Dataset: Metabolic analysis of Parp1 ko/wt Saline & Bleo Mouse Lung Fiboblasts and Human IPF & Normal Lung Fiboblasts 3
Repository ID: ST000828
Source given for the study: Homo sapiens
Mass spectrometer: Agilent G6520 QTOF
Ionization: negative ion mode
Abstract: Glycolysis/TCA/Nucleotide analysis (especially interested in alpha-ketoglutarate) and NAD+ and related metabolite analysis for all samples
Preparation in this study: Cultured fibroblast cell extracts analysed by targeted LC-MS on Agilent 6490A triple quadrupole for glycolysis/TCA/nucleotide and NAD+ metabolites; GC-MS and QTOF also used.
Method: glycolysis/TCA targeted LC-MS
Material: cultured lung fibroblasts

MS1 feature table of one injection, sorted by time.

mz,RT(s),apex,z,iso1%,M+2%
197.154,318,2.9e3,1,18,-
456.330,318,9.8e2,-,-,-
235.179,318,9.8e2,-,-,-
375.216,318,9.4e2,-,-,-
634.202,318,8.5e2,-,-,-
211.166,318,8.2e2,-,-,-
700.523,318,8.1e2,-,-,-
425.161,318,7.4e2,-,-,-
538.188,319,2.2e3,-,-,-
706.633,319,2.1e3,1,43,-
518.283,319,1.8e3,-,-,-
708.647,319,1.4e3,-,-,-
897.017,319,1.1e3,-,-,-
275.052,319,8.3e2,-,-,-
239.160,320,3.2e3,-,-,-
277.213,320,3.1e3,-,-,-
656.575,320,1.1e3,-,-,-
315.191,320,8.8e2,-,-,-
246.135,320,8.3e2,-,-,-
679.507,320,7.3e2,-,-,-
215.164,321,2.4e3,-,-,-
520.280,321,9.5e2,-,-,-
292.165,322,1.7e3,-,-,-
793.519,322,1.2e3,-,-,-
197.075,322,1.2e3,-,-,-
330.252,322,1.0e3,-,-,-
357.930,322,7.8e2,-,-,-
584.245,323,2.6e3,1,24,46
357.192,323,1.8e3,-,-,-
679.388,323,1.2e3,-,-,-
195.138,323,1.1e3,-,-,-
416.337,323,8.9e2,-,-,-
213.179,324,2.3e3,-,-,-
680.587,324,1.1e3,-,-,-
777.386,324,9.9e2,-,-,-
261.186,324,9.0e2,-,-,-
340.162,324,7.4e2,-,-,-
198.072,325,3.4e3,-,-,-
115.074,325,2.0e3,-,-,-
381.222,325,1.2e3,-,-,-
221.123,326,3.2e3,-,-,-
586.495,326,9.5e2,-,-,-
189.992,326,9.0e2,-,-,-
795.294,326,8.3e2,-,-,-
185.153,327,3.2e3,-,-,-
294.176,327,2.2e3,-,-,-
213.149,327,1.5e3,-,-,-
307.251,327,1.0e3,-,-,-
302.104,327,9.0e2,-,-,-
241.079,327,8.8e2,-,-,-
309.176,328,1.2e3,-,-,-
573.482,328,1.1e3,-,-,-
680.242,328,9.0e2,-,-,-
309.276,328,8.2e2,-,-,-
311.220,328,8.0e2,-,-,-
614.281,329,2.8e3,-,-,-
241.210,329,2.6e3,-,-,-
775.385,329,2.3e3,1,41,-
297.244,329,2.0e3,-,-,-
230.121,329,1.8e3,-,-,-
244.080,329,1.0e3,-,-,-
183.138,329,7.9e2,-,-,-
213.147,330,1.5e3,-,-,-
341.108,330,1.1e3,-,-,-
455.178,330,9.3e2,-,-,-
315.192,330,7.6e2,-,-,-
680.579,331,1.2e3,-,-,-
329.154,331,1.2e3,-,-,-
793.535,331,1.1e3,-,-,-
208.072,331,9.2e2,-,-,-
646.613,331,8.6e2,1,54,-
572.480,332,2.3e3,-,-,-
271.227,333,3.2e3,-,-,-
357.193,333,1.2e3,-,-,-
297.143,333,9.1e2,-,-,-
222.128,334,1.6e3,-,-,-
121.033,334,1.1e3,-,-,-
1032.488,334,9.0e2,-,-,-
709.644,334,8.4e2,-,-,-
235.181,334,7.4e2,-,-,-
548.268,335,9.0e2,-,-,-
201.151,336,9.8e2,-,-,-
305.018,336,9.6e2,-,-,-
197.073,336,8.9e2,-,-,-
512.330,336,8.7e2,-,-,-
477.220,337,2.8e3,-,-,-
135.009,337,1.4e3,-,-,-
1062.017,337,1.3e3,-,-,-
299.201,337,7.4e2,-,-,-
683.592,338,2.9e3,-,-,-
453.176,338,2.7e3,-,-,-
275.161,338,1.8e3,-,-,-
616.280,338,1.3e3,-,-,-
177.041,338,9.7e2,-,-,-
1128.486,338,9.2e2,-,-,-
550.175,338,7.8e2,-,-,-
871.383,339,2.9e3,1,37,46
358.127,339,1.9e3,-,-,-
187.133,339,1.5e3,-,-,-
169.122,339,1.4e3,-,-,-
1008.009,339,1.1e3,-,-,-
172.142,339,9.3e2,-,-,-
330.249,339,9.0e2,-,-,-
190.047,340,8.4e2,-,-,-
221.017,341,8.4e2,-,-,-
389.184,341,7.8e2,-,-,-
794.534,341,7.7e2,-,-,-
808.270,342,8.9e2,-,-,-
796.271,342,7.3e2,-,-,-
1031.013,343,1.1e3,-,-,-
241.079,343,1.0e3,-,-,-
777.379,343,8.3e2,-,-,-
615.274,343,8.0e2,-,-,-
172.138,344,7.5e2,-,-,-
218.030,344,7.3e2,-,-,-
455.174,345,1.1e3,-,-,-
1007.997,345,9.7e2,-,-,-
280.230,346,2.5e3,-,-,-
967.381,346,2.1e3,-,-,-
115.072,346,1.6e3,-,-,-
371.160,347,3.5e3,-,-,-
712.277,347,2.6e3,-,-,-
344.135,347,2.4e3,-,-,-
334.210,347,1.1e3,-,-,-
221.064,347,9.4e2,-,-,-
428.110,347,7.9e2,-,-,-
244.083,348,1.4e3,-,-,-
355.201,348,1.1e3,-,-,-
550.181,348,9.3e2,-,-,-
574.223,348,9.0e2,-,-,-
319.092,348,7.4e2,-,-,-
256.094,349,1.6e3,-,-,-
734.321,349,1.4e3,-,-,-
352.221,349,1.3e3,-,-,-
509.291,349,1.2e3,1,40,-
969.383,349,1.1e3,-,-,-
325.176,350,3.1e3,-,-,-
295.073,350,1.3e3,-,-,-
347.008,350,9.7e2,-,-,-
261.060,351,1.7e3,-,-,-
656.572,351,1.6e3,-,-,-
379.242,351,9.5e2,-,-,-
147.045,352,3.2e3,-,-,-
711.281,352,1.6e3,-,-,-
172.989,352,1.2e3,-,-,-
383.143,352,1.1e3,-,-,-
221.068,352,1.0e3,-,-,-
968.384,352,9.4e2,-,-,-
388.181,352,8.9e2,-,-,-
142.020,352,7.4e2,-,-,-
187.130,353,1.2e3,-,-,-
305.018,353,9.4e2,-,-,-
863.561,353,7.7e2,-,-,-
621.291,353,7.3e2,-,-,-
138.019,354,9.3e2,-,-,-
796.020,354,9.3e2,-,-,-
700.270,354,7.9e2,-,-,-
331.261,354,7.4e2,-,-,-
443.188,355,1.7e3,-,-,-
341.109,355,9.9e2,-,-,-
183.006,355,9.1e2,-,-,-
897.020,355,9.0e2,-,-,-
769.516,355,8.5e2,-,-,-
978.975,356,2.9e3,-,-,-
125.020,356,9.2e2,-,-,-
166.076,356,8.1e2,-,-,-
328.233,357,8.2e2,-,-,-
280.234,358,1.9e3,-,-,-
807.988,358,1.5e3,-,-,-
455.176,358,1.0e3,-,-,-
328.110,358,9.7e2,-,-,-
968.997,358,9.0e2,-,-,-
638.326,359,7.6e2,-,-,-
326.180,360,8.8e2,-,-,-
512.332,360,8.1e2,-,-,-
993.372,360,7.5e2,-,-,-
539.181,361,3.4e3,-,-,-
736.270,361,1.7e3,-,-,-
807.278,361,1.2e3,-,-,-
275.162,361,1.1e3,-,-,-
269.242,361,9.1e2,-,-,-
176.989,361,7.5e2,-,-,-
328.107,362,9.6e2,-,-,-
398.118,362,8.8e2,-,-,-
849.350,362,7.7e2,-,-,-
364.188,363,1.8e3,-,-,-
320.229,363,1.4e3,-,-,-
550.176,363,1.2e3,-,-,-
509.286,363,9.7e2,-,-,-
690.247,363,8.1e2,-,-,-
284.267,364,2.9e3,-,-,-
540.185,364,1.3e3,-,-,-
341.106,364,1.1e3,-,-,-
793.557,364,7.3e2,-,-,-
197.022,365,1.1e3,-,-,-
117.072,365,9.6e2,-,-,-
881.518,365,9.1e2,-,-,-
113.020,365,8.3e2,-,-,-
406.149,365,8.2e2,-,-,-
305.022,366,1.1e3,-,-,-
461.188,366,9.6e2,-,-,-
551.171,367,2.1e3,-,-,-
479.182,367,1.1e3,-,-,-
319.089,367,8.3e2,-,-,-
167.108,367,7.5e2,-,-,-
317.210,369,1.3e3,-,-,-
830.319,369,9.3e2,-,-,-
369.184,369,8.8e2,-,-,-
271.227,369,8.7e2,-,-,-
223.019,369,7.8e2,-,-,-
253.141,369,7.8e2,-,-,-
636.186,370,1.1e3,-,-,-
223.139,370,7.3e2,-,-,-
180.059,371,1.4e3,-,-,-
320.058,371,1.0e3,-,-,-
305.016,371,8.8e2,-,-,-
340.994,371,7.6e2,-,-,-
149.045,372,1.3e3,-,-,-
176.989,372,9.2e2,-,-,-
197.073,372,8.7e2,-,-,-
347.008,372,7.6e2,-,-,-
808.273,373,1.6e3,-,-,-
295.072,373,1.4e3,-,-,-
796.268,373,9.7e2,-,-,-
240.083,373,9.6e2,-,-,-
658.576,373,8.4e2,-,-,-
807.272,374,1.1e3,-,-,-
188.993,374,8.5e2,-,-,-
134.896,374,8.1e2,-,-,-
700.602,374,7.8e2,-,-,-
592.252,375,9.3e2,-,-,-
657.573,375,8.1e2,-,-,-
305.020,376,1.0e3,-,-,-
174.991,376,9.9e2,-,-,-
243.193,376,8.0e2,-,-,-
217.015,377,3.1e3,-,-,-
575.163,377,2.4e3,1,34,-
309.150,377,1.3e3,-,-,-
388.193,377,1.1e3,-,-,-
634.187,379,2.0e3,-,-,-
280.236,379,1.1e3,-,-,-
796.253,379,1.0e3,-,-,-
999.016,379,7.6e2,-,-,-
969.377,379,7.5e2,-,-,-
168.042,380,2.9e3,-,-,-
269.240,380,9.8e2,-,-,-
167.105,380,7.9e2,-,-,-
187.132,381,1.7e3,-,-,-
378.088,381,1.5e3,-,-,-
244.084,381,1.4e3,-,-,-
221.065,381,1.0e3,-,-,-
292.224,381,8.1e2,-,-,-
223.020,381,7.4e2,-,-,-
538.187,382,7.8e2,-,-,-
711.283,383,1.1e3,-,-,-
807.277,383,1.1e3,-,-,-
341.110,383,9.7e2,-,-,-
320.063,383,9.7e2,-,-,-
132.045,383,8.1e2,-,-,-
329.250,384,1.2e3,-,-,-
577.161,384,1.0e3,-,-,-
469.102,385,1.7e3,-,-,-
208.071,386,1.0e3,-,-,-
832.268,386,1.0e3,-,-,-
1046.007,386,9.6e2,-,-,-
573.483,386,8.6e2,-,-,-
304.237,386,7.9e2,-,-,-
687.608,387,9.4e2,-,-,-
129.089,387,8.7e2,-,-,-
295.228,387,7.8e2,-,-,-
283.086,388,3.1e3,1,16,-
115.072,388,1.4e3,-,-,-
428.108,389,1.3e3,-,-,-
198.078,389,1.3e3,-,-,-
690.249,389,1.2e3,-,-,-
486.181,389,1.2e3,-,-,-
586.495,389,9.7e2,-,-,-
388.190,389,9.3e2,-,-,-
101.022,389,7.9e2,-,-,-
150.041,390,2.5e3,-,-,-
173.116,390,1.4e3,-,-,-
698.619,390,1.1e3,-,-,-
373.171,390,8.8e2,-,-,-
187.129,391,1.8e3,-,-,-
221.067,391,1.4e3,-,-,-
158.125,391,1.3e3,-,-,-
334.211,391,8.6e2,-,-,-
153.006,391,7.3e2,-,-,-
450.205,392,1.2e3,-,-,-
204.087,392,1.0e3,-,-,-
352.082,392,8.1e2,-,-,-
217.009,393,3.0e3,-,-,-
235.179,395,8.2e2,-,-,-
602.249,395,7.6e2,-,-,-
796.258,396,1.2e3,-,-,-
341.107,396,7.9e2,-,-,-
194.093,396,7.3e2,-,-,-
539.169,397,2.4e3,-,-,-
317.204,397,9.2e2,-,-,-
221.072,397,9.2e2,-,-,-
320.062,397,9.0e2,-,-,-
121.032,398,1.3e3,-,-,-
483.265,398,1.2e3,-,-,-
357.216,398,1.1e3,1,39,-
387.012,398,8.2e2,-,-,-
349.200,399,2.2e3,-,-,-
172.957,399,9.0e2,-,-,-
385.178,399,8.7e2,-,-,-
299.003,399,7.8e2,-,-,-
261.061,400,1.8e3,-,-,-
247.040,400,1.5e3,-,-,-
116.972,400,1.5e3,-,-,-
377.231,400,1.4e3,1,32,-
657.575,400,7.3e2,-,-,-
452.094,401,1.1e3,-,-,-
592.258,401,8.7e2,-,-,-
251.161,402,1.4e3,-,-,-
347.011,402,1.0e3,-,-,-
233.119,402,7.6e2,-,-,-
688.249,403,1.9e3,-,-,-
198.082,403,9.8e2,-,-,-
686.606,404,2.2e3,-,-,-
176.044,404,1.1e3,-,-,-
218.140,404,1.0e3,-,-,-
261.059,407,1.6e3,-,-,-
251.157,407,1.4e3,-,-,-
780.026,407,1.1e3,-,-,-
680.574,407,1.0e3,-,-,-
185.114,407,8.4e2,-,-,-
176.990,407,8.2e2,-,-,-
305.246,407,8.1e2,-,-,-
305.019,408,1.1e3,-,-,-
603.958,408,9.3e2,-,-,-
539.148,409,2.1e3,-,-,-
357.931,409,1.2e3,-,-,-
243.192,409,8.8e2,-,-,-
183.003,409,8.6e2,-,-,-
194.095,409,7.9e2,-,-,-
249.145,410,2.0e3,-,-,-
280.186,410,7.6e2,-,-,-
88.040,411,2.3e3,-,-,-
708.303,411,1.5e3,-,-,-
592.253,411,7.5e2,-,-,-
341.111,412,1.0e3,-,-,-
199.163,412,9.3e2,-,-,-
746.508,413,7.9e2,-,-,-
649.241,414,8.0e2,-,-,-
134.894,415,1.1e3,-,-,-
256.095,415,8.3e2,-,-,-
227.113,416,8.3e2,-,-,-
305.020,417,1.0e3,-,-,-
174.992,418,8.3e2,-,-,-
707.308,419,1.6e3,-,-,-
198.083,419,1.0e3,-,-,-
151.043,420,1.5e3,-,-,-
296.136,420,1.4e3,-,-,-
243.077,421,3.4e3,-,-,-
450.092,421,1.7e3,-,-,-
453.171,421,7.7e2,-,-,-
218.139,422,1.1e3,-,-,-
199.163,422,8.0e2,-,-,-
393.136,423,2.7e3,1,27,-
144.106,423,1.2e3,-,-,-
282.251,424,1.0e3,-,-,-
347.007,424,9.5e2,-,-,-
602.323,424,8.1e2,-,-,-
689.287,424,7.9e2,-,-,-
884.007,424,7.8e2,-,-,-
217.007,425,2.7e3,-,-,-
377.231,425,1.5e3,-,-,-
176.988,425,1.0e3,-,-,-
593.977,425,8.1e2,-,-,-
453.177,426,7.7e2,-,-,-
151.040,427,1.5e3,-,-,-
318.099,427,1.2e3,-,-,-
1008.003,427,1.1e3,-,-,-
639.198,427,1.0e3,-,-,-
192.987,428,1.1e3,-,-,-
208.072,428,1.0e3,-,-,-
608.315,428,9.3e2,-,-,-
295.070,428,7.6e2,-,-,-
285.100,429,2.0e3,-,-,-
645.301,429,2.0e3,1,50,-
176.042,429,1.4e3,-,-,-
251.156,429,1.2e3,-,-,-
271.205,429,9.3e2,-,-,-
203.087,429,8.8e2,-,-,-
496.138,429,8.2e2,-,-,-
165.978,430,3.4e3,-,-,-
172.957,430,9.9e2,-,-,-
196.078,431,1.6e3,-,-,-
133.015,431,1.2e3,-,-,-
643.287,432,3.4e3,1,40,-
374.168,432,2.3e3,-,-,-
194.096,432,1.2e3,-,-,-
144.103,432,9.9e2,-,-,-
247.041,433,1.7e3,-,-,-
217.107,433,7.6e2,-,-,-
768.529,434,9.0e2,1,43,-
766.531,434,8.9e2,-,-,-
